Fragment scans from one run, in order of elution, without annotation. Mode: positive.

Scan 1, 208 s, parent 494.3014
(89.063,646)
(101.062,302)
(102.068,332)
(133.089,1000)
(146.093,324)
(177.115,691)
(199.129,302)
(221.138,447)
(237.142,299)
(492.289,317)

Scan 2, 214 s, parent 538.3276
(89.059,490)
(133.088,981)
(174.093,336)
(177.114,1000)
(184.080,415)
(221.144,494)
(233.083,427)
(265.165,392)
(337.104,792)
(535.812,423)

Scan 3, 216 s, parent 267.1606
(94.074,380)
(123.082,465)
(131.064,310)
(139.117,494)
(161.097,326)
(183.102,559)
(191.110,355)
(248.165,335)
(249.152,841)
(267.158,1000)

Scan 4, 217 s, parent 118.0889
(117.099,108)
(118.065,121)
(118.089,1000)

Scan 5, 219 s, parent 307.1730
(107.050,1000)
(121.064,921)
(132.051,482)
(133.106,604)
(135.083,756)
(173.101,701)
(181.134,598)
(273.083,524)
(291.199,646)
(305.176,561)

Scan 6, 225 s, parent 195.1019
(109.107,239)
(113.063,233)
(113.967,220)
(121.075,192)
(144.094,223)
(151.050,198)
(161.094,192)
(163.083,201)
(176.079,248)
(195.100,1000)

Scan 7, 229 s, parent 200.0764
(81.037,80)
(91.057,203)
(92.059,122)
(106.038,91)
(152.105,85)
(155.019,1000)
(179.106,91)
(181.087,81)
(182.093,96)
(200.079,500)

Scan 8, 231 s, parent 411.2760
(107.087,557)
(111.081,461)
(143.109,607)
(165.090,466)
(189.132,589)
(357.243,557)
(375.248,575)
(377.231,603)
(409.257,607)
(411.279,1000)

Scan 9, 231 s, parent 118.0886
(99.043,223)
(111.107,41)
(118.088,1000)

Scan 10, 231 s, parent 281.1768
(121.101,392)
(142.049,397)
(149.065,392)
(155.105,671)
(211.077,534)
(217.175,397)
(245.153,485)
(263.166,1000)
(265.143,441)
(281.181,549)

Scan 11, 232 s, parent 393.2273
(123.083,214)
(127.076,266)
(167.106,220)
(173.136,228)
(274.200,220)
(357.235,195)
(377.275,264)
(377.327,216)
(391.210,461)
(393.228,1000)

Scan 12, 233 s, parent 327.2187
(99.047,714)
(144.142,965)
(149.098,779)
(291.155,1000)
(291.198,850)
(295.228,772)
(309.204,714)
(311.213,950)
(325.204,750)
(327.215,865)

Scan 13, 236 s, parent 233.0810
(157.053,114)
(160.993,99)
(179.004,200)
(211.061,109)
(211.082,96)
(220.127,88)
(221.119,93)
(222.101,99)
(223.118,114)
(233.080,1000)

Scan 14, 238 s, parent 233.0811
(119.086,65)
(133.106,66)
(139.145,70)
(183.073,63)
(191.102,70)
(197.128,65)
(210.914,65)
(211.112,75)
(221.116,76)
(233.081,1000)

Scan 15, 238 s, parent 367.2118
(91.058,122)
(93.071,174)
(158.093,115)
(183.102,148)
(219.069,106)
(267.161,144)
(351.267,107)
(352.245,160)
(365.138,502)
(367.211,1000)

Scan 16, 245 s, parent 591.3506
(191.088,41)
(218.108,47)
(233.135,114)
(278.193,1000)
(279.197,199)
(351.217,52)

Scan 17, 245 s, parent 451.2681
(209.083,144)
(245.140,304)
(251.135,132)
(335.185,346)
(377.190,136)
(431.268,670)
(432.270,160)
(449.253,437)
(449.314,155)
(451.267,1000)

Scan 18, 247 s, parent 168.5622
(84.961,504)
(105.035,1000)
(109.074,782)
(109.101,555)
(112.991,546)
(123.059,529)
(133.106,580)
(139.023,504)
(150.058,496)
(157.052,782)

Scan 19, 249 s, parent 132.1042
(86.097,976)
(87.104,156)
(91.056,191)
(113.963,137)
(116.062,54)
(132.105,1000)

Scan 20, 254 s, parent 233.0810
(91.060,105)
(99.085,71)
(105.037,96)
(105.073,89)
(147.070,77)
(211.108,67)
(214.113,73)
(218.105,71)
(222.789,71)
(233.082,1000)

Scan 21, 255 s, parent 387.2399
(95.088,303)
(109.068,319)
(135.080,349)
(183.107,306)
(351.224,327)
(351.256,292)
(353.234,480)
(369.241,359)
(385.261,281)
(387.242,1000)

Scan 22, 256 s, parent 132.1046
(86.100,658)
(87.096,96)
(104.014,111)
(113.961,99)
(115.086,120)
(117.899,120)
(132.105,1000)

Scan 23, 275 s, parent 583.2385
(181.093,202)
(239.164,182)
(261.149,194)
(267.155,251)
(463.194,216)
(523.209,448)
(580.355,233)
(581.214,175)
(581.359,292)
(583.239,1000)

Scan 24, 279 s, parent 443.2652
(149.062,1000)
(163.078,624)
(163.116,792)
(167.109,482)
(217.147,677)
(233.078,664)
(245.144,496)
(247.125,584)
(284.155,487)
(425.256,885)

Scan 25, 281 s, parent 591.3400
(139.081,487)
(227.129,1000)
(245.139,625)
(385.224,562)
(415.234,487)
(571.323,551)
(573.337,502)
(589.309,412)
(589.317,801)
(591.343,794)

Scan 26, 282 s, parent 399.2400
(125.098,195)
(136.127,200)
(149.062,224)
(209.119,392)
(212.148,236)
(213.111,209)
(227.128,449)
(379.254,259)
(380.250,206)
(399.237,1000)

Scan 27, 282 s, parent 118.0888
(85.141,251)
(96.732,280)
(118.088,1000)

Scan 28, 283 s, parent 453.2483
(84.882,338)
(127.080,373)
(227.127,385)
(233.083,538)
(234.083,328)
(352.227,334)
(419.281,309)
(437.256,325)
(451.265,704)
(453.246,1000)

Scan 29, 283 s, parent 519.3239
(227.130,314)
(243.159,153)
(309.202,188)
(387.238,275)
(482.285,164)
(483.301,150)
(501.308,167)
(517.270,173)
(517.318,488)
(519.330,1000)

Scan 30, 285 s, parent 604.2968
(143.088,431)
(173.097,434)
(183.116,360)
(227.145,714)
(287.169,517)
(288.166,409)
(365.134,568)
(366.139,337)
(387.243,386)
(527.251,1000)

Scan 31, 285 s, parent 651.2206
(149.058,73)
(207.141,77)
(335.219,104)
(337.107,1000)
(338.114,370)
(339.113,91)
(393.224,62)
(427.289,67)
(649.354,87)
(649.429,99)

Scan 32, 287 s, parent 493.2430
(121.104,80)
(127.113,121)
(175.114,84)
(211.105,98)
(269.135,128)
(337.102,85)
(473.303,100)
(491.224,90)
(491.296,135)
(493.244,1000)

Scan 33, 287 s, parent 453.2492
(98.001,130)
(127.152,138)
(143.110,187)
(151.114,223)
(237.158,152)
(246.154,131)
(283.163,146)
(289.173,148)
(451.266,382)
(453.249,1000)

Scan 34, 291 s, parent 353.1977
(105.037,355)
(107.090,210)
(149.063,805)
(150.062,311)
(187.135,1000)
(291.162,272)
(319.195,199)
(335.262,199)
(351.163,233)
(351.220,272)

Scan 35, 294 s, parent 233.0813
(94.080,88)
(130.050,124)
(158.053,106)
(160.983,103)
(172.037,109)
(205.824,109)
(209.073,138)
(214.125,122)
(222.116,98)
(233.080,1000)

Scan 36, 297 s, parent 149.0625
(95.008,13)
(97.901,44)
(105.034,216)
(106.043,85)
(130.968,43)
(149.062,1000)

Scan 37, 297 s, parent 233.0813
(99.051,65)
(131.089,62)
(135.118,64)
(160.996,88)
(171.797,63)
(205.120,64)
(214.116,85)
(218.070,72)
(220.091,64)
(233.080,1000)

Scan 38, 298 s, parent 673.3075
(125.098,562)
(163.082,438)
(169.087,514)
(170.111,479)
(253.162,740)
(313.181,1000)
(337.101,549)
(365.138,619)
(613.287,571)
(671.376,416)

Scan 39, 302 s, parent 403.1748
(97.104,81)
(105.034,102)
(123.087,85)
(149.063,94)
(171.110,89)
(217.147,81)
(245.147,93)
(251.166,121)
(269.211,82)
(403.175,1000)

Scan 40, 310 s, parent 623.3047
(135.083,149)
(209.083,261)
(245.139,130)
(337.103,185)
(441.336,128)
(620.388,133)
(621.325,194)
(621.382,256)
(621.401,272)
(623.303,1000)

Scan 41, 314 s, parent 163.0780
(76.991,71)
(103.053,136)
(105.035,365)
(108.009,210)
(144.908,17)
(163.079,1000)

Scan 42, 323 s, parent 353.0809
(105.073,145)
(106.041,123)
(145.105,133)
(155.106,139)
(161.132,127)
(195.102,125)
(291.242,145)
(333.198,206)
(351.221,214)
(353.081,1000)

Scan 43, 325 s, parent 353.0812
(85.044,110)
(137.096,107)
(147.119,116)
(155.111,135)
(163.078,105)
(179.000,114)
(202.080,123)
(261.218,119)
(282.011,109)
(353.083,1000)

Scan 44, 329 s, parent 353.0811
(117.097,188)
(133.085,191)
(139.082,216)
(139.112,202)
(152.183,269)
(165.115,186)
(197.019,208)
(282.018,202)
(351.213,233)
(353.081,1000)

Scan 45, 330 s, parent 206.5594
(81.030,119)
(105.035,1000)
(145.102,115)
(160.992,314)
(178.110,124)
(179.004,420)
(179.029,126)
(195.051,360)
(195.113,113)
(197.012,222)

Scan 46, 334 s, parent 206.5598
(105.036,1000)
(106.038,235)
(109.101,133)
(159.122,140)
(160.974,123)
(160.994,208)
(163.096,127)
(179.005,265)
(195.054,675)
(197.015,265)

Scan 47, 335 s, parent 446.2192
(86.098,156)
(130.165,132)
(132.105,1000)
(133.106,127)
(149.060,155)
(169.103,111)
(174.098,92)
(256.237,93)
(304.162,86)
(444.346,125)

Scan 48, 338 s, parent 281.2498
(95.087,744)
(97.102,870)
(109.101,625)
(123.121,552)
(125.133,614)
(141.130,1000)
(163.152,568)
(189.165,665)
(193.159,665)
(246.237,591)

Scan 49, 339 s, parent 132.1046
(86.098,669)
(87.104,89)
(113.972,158)
(115.011,65)
(132.105,1000)

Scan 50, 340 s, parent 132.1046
(86.099,360)
(87.102,130)
(113.963,121)
(132.104,1000)

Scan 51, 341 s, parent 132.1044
(86.099,641)
(87.096,121)
(113.967,74)
(115.080,113)
(132.104,1000)

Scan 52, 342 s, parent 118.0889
(117.093,180)
(118.089,1000)
(118.169,180)
(118.389,141)

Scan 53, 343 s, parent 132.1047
(86.097,552)
(113.972,119)
(132.104,1000)

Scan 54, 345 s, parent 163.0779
(95.058,126)
(105.036,209)
(106.041,98)
(107.088,98)
(119.052,246)
(119.076,76)
(126.098,87)
(152.078,146)
(163.079,1000)

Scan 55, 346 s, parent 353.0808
(91.056,271)
(159.013,214)
(295.177,218)
(313.187,701)
(314.189,184)
(330.979,173)
(331.195,573)
(332.197,191)
(351.124,1000)
(353.081,281)

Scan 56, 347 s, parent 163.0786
(105.036,866)
(116.118,279)
(119.023,357)
(119.047,330)
(159.858,285)
(163.080,1000)

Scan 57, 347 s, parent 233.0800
(86.079,146)
(105.034,161)
(108.999,135)
(116.114,122)
(133.104,201)
(171.107,124)
(183.085,184)
(209.062,119)
(215.033,119)
(233.081,1000)

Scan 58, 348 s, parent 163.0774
(91.056,89)
(105.037,389)
(106.040,161)
(107.088,96)
(119.058,97)
(151.038,107)
(163.079,1000)

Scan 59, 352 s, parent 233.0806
(95.091,78)
(164.965,12)
(197.014,36)
(200.137,133)
(203.101,112)
(215.138,24)
(218.114,64)
(233.081,1000)

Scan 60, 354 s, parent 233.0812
(105.036,904)
(106.039,379)
(160.993,393)
(179.003,323)
(190.078,268)
(197.020,482)
(209.072,257)
(210.058,228)
(218.076,235)
(233.081,1000)

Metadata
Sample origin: Homo sapiens
MS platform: maXis
Preparation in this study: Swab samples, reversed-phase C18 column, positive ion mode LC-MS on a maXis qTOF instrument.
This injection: method: C18 column, positive mode, maXis; material: swab, eye
Title: Surferbiome Morocco
MassIVE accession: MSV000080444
